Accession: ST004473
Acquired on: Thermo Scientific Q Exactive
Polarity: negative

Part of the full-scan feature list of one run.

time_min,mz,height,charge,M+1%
1.09,141.017,9.6e6,1,4
1.09,96.970,4.6e6,-,-
1.09,98.949,3.2e6,-,-
1.26,141.017,1.1e7,1,4
1.26,96.970,4.6e6,-,-
1.26,94.981,4.0e6,-,-
1.26,98.949,3.2e6,-,-
1.94,265.148,3.2e6,1,13
1.95,473.283,4.3e6,1,30
1.98,311.169,1.6e7,1,19
1.98,325.185,1.5e7,1,20
1.98,339.200,8.2e6,-,-
2.00,297.153,5.6e6,1,17
2.00,251.969,4.6e6,2,17
2.00,252.968,3.2e6,2,17
2.05,224.919,2.4e6,1,6
2.12,279.615,3.2e6,2,31
2.12,355.286,2.1e6,1,22
2.16,248.080,1.6e7,2,28
2.16,497.168,2.4e6,1,25
2.17,241.072,2.9e6,2,22
2.20,430.333,3.0e6,1,30
2.21,313.239,6.3e6,1,20
2.23,365.342,7.7e6,1,25
2.23,769.503,5.4e6,1,43
2.23,396.348,4.0e6,1,25
2.24,327.233,3.0e8,1,25
2.24,655.473,4.1e6,1,50
2.24,339.327,1.9e6,1,31
2.24,363.327,1.9e6,1,28
2.24,381.337,5.6e6,1,22
2.24,355.264,3.1e6,1,27
2.24,337.311,2.6e6,1,24
2.26,331.264,1.9e7,1,25
2.26,631.473,6.9e6,1,44
2.26,311.295,5.0e6,1,24
2.26,309.280,1.8e7,1,22
2.26,283.116,4.1e6,1,19
2.26,267.088,2.9e6,1,15
2.26,608.476,2.7e6,-,-
2.27,329.249,4.5e7,1,26
2.27,297.280,9.1e6,1,19
2.28,303.233,4.4e8,1,23
2.28,611.505,3.8e6,1,44
2.28,305.249,2.9e7,1,22
2.28,587.505,9.8e6,1,43
2.28,607.473,6.0e6,-,-
2.29,585.489,2.4e6,1,58
2.29,295.264,2.5e6,-,-
2.30,283.264,1.1e9,1,20
2.30,281.249,2.3e8,-,-
2.30,248.024,4.9e7,1,8
2.30,301.217,2.3e7,-,-
2.30,567.536,2.1e7,1,37
2.30,307.264,1.8e7,1,22
2.30,343.285,1.5e7,1,23
2.30,339.290,1.4e7,1,24
2.30,565.520,7.9e6,-,-
2.30,287.611,4.6e6,-,-
2.30,353.306,3.0e6,1,25
2.30,110.976,1.3e7,-,-
2.30,271.192,1.0e7,1,17
2.31,563.505,9.3e6,1,35
2.31,583.473,2.5e6,1,47
2.31,282.252,4.6e7,-,-
2.31,302.221,4.6e6,-,-
2.31,255.106,3.7e6,-,-
2.31,566.524,3.5e6,-,-
2.31,561.490,2.2e6,1,50
2.31,357.228,2.1e6,-,-
2.32,279.233,2.7e8,1,20
2.32,269.249,1.9e7,1,18
2.32,537.489,3.7e6,1,33
2.32,367.285,3.6e6,-,-
2.32,559.473,3.2e6,1,40
2.32,447.134,3.0e6,1,18
2.32,381.301,1.9e6,-,-
2.32,539.504,1.6e7,1,40
2.32,241.072,4.3e6,1,16
2.32,379.252,2.9e6,1,25
2.32,395.317,2.1e6,-,-
2.33,283.109,7.3e6,-,-
2.33,277.217,6.6e6,1,23
2.33,315.254,1.1e7,-,-
2.33,511.473,6.6e6,1,35
2.33,341.270,5.8e6,1,22
2.33,535.473,4.2e6,1,34
2.33,267.233,2.8e6,-,-
2.34,255.233,6.6e8,1,18
2.34,253.218,1.0e7,1,20
2.34,241.217,7.3e6,-,-
2.34,288.620,5.7e6,-,-
2.34,285.207,5.4e6,1,19
2.34,425.327,3.8e6,-,-
2.35,316.258,2.0e6,-,-
2.35,283.419,4.6e6,1,18
2.36,227.202,8.9e6,1,15
2.36,311.259,6.2e6,1,21
2.36,297.244,4.2e7,1,20
2.36,299.201,2.9e6,1,22
